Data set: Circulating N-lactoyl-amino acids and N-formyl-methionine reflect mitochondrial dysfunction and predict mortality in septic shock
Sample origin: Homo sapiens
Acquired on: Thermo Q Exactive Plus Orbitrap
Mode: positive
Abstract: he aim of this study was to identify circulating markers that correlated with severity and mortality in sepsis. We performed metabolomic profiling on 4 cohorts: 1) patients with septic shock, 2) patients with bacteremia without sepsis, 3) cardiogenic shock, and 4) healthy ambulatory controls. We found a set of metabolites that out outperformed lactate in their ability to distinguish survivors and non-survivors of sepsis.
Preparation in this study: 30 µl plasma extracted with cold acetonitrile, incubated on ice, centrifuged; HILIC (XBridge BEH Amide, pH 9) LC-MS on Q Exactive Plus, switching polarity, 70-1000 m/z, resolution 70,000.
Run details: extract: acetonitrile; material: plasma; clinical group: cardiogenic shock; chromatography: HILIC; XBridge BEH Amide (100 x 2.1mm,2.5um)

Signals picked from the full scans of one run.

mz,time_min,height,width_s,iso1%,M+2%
182.081,5.15,3.7e6,13,11,-
147.047,5.15,3.6e6,6,7,4
164.074,5.15,2.6e6,6,8,4
248.149,5.15,2.4e6,6,12,-
198.097,5.17,4.8e6,8,7,1
204.117,5.17,2.6e6,8,-,-
180.086,5.17,2.6e6,9,7,3
312.111,5.17,2.5e6,6,12,5
318.131,5.17,1.2e6,6,-,-
188.128,5.17,1.0e6,8,11,-
157.061,5.17,9.9e5,14,6,-
161.092,5.17,9.5e5,6,-,-
136.076,5.17,8.8e5,12,8,-
247.092,5.19,2.4e6,6,10,-
186.107,5.19,1.4e6,9,4,-
104.071,5.21,2.4e7,5,4,-
132.065,5.21,1.1e6,5,-,-
286.119,5.23,1.7e6,5,-,-
201.030,5.23,1.2e6,5,-,-
148.097,5.23,9.1e5,13,7,-
230.096,5.25,6.9e6,6,9,4
162.112,5.25,3.4e6,6,8,-
252.077,5.25,2.2e6,5,10,-
344.134,5.25,1.3e6,6,16,-
106.086,5.25,1.2e6,6,5,-
246.091,5.27,2.4e6,5,-,-
457.168,5.27,1.4e6,4,-,-
302.121,5.27,1.4e6,7,10,-
337.114,5.27,1.3e6,6,12,-
128.070,5.27,1.0e6,7,7,-
245.083,5.27,8.6e5,5,-,-
402.126,5.29,4.6e7,8,17,8
269.124,5.29,4.9e6,6,11,-
280.139,5.29,3.6e6,5,12,-
286.159,5.29,1.8e6,5,6,-
396.108,5.29,8.5e5,5,-,-
169.035,5.30,6.5e6,6,6,-
139.098,5.30,1.3e6,7,6,-
131.118,5.32,1.5e6,9,7,-
122.081,5.35,4.8e6,6,4,-
148.043,5.35,1.5e6,6,5,4
119.073,5.35,1.1e6,6,-,-
212.999,5.35,8.7e5,6,-,-
143.081,5.39,2.7e6,5,6,-
156.042,5.45,2.2e6,8,5,8
218.943,5.45,1.6e6,14,-,-
122.924,5.45,1.4e6,5,-,-
119.925,5.49,2.3e6,9,-,-
666.759,5.49,2.0e6,10,20,46
724.801,5.49,1.8e6,9,17,57
316.920,5.49,1.7e6,13,7,21
568.782,5.49,1.3e6,13,12,46
764.736,5.49,1.2e6,9,23,49
486.837,5.49,1.0e6,13,8,38
136.940,5.51,2.3e8,14,2,15
234.917,5.51,1.0e8,13,4,22
332.894,5.51,7.9e7,10,6,29
430.871,5.51,1.3e7,10,9,35
528.848,5.51,1.1e7,10,11,42
290.883,5.51,1.0e7,14,4,28
626.824,5.51,7.3e6,9,13,45
372.829,5.51,6.1e6,14,6,35
192.906,5.51,2.6e6,14,3,-
470.806,5.51,2.6e6,14,8,47
336.889,5.51,2.3e6,12,8,5
238.913,5.51,1.6e6,13,7,-
140.936,5.51,1.3e6,13,-,-
318.878,5.51,1.2e6,13,7,29
334.873,5.51,1.2e6,14,-,-
628.802,5.51,1.0e6,13,11,53
530.826,5.51,9.5e5,13,12,47
532.844,5.51,9.1e5,9,16,11
220.901,5.51,8.8e5,13,-,-
364.930,5.52,9.3e6,7,4,26
137.943,5.52,4.9e6,10,2,16
361.920,5.52,3.0e6,7,7,29
560.884,5.52,2.6e6,7,7,43
263.944,5.52,2.5e6,7,6,20
658.861,5.52,2.5e6,7,-,-
462.907,5.52,2.5e6,7,5,31
322.920,5.52,1.3e6,7,-,-
660.861,5.52,1.1e6,7,7,13
557.874,5.52,1.0e6,7,-,-
404.866,5.52,8.7e5,7,-,-
168.977,5.54,3.4e7,7,-,-
165.967,5.54,1.1e7,7,3,15
93.065,5.54,9.7e6,7,-,-
266.954,5.54,7.3e6,7,2,19
170.975,5.54,5.2e6,7,-,-
90.055,5.54,3.0e6,7,4,8
298.990,5.54,1.0e6,5,-,-
396.967,5.54,9.6e5,6,-,-
136.935,5.56,1.7e6,10,-,-
176.875,5.58,7.0e7,15,1,20
170.032,5.58,1.4e7,5,4,7
132.077,5.58,1.1e7,7,4,-
207.988,5.58,9.7e6,5,3,13
173.051,5.58,5.1e6,5,-,-
135.096,5.58,3.3e6,7,6,-
211.007,5.58,2.9e6,6,-,-
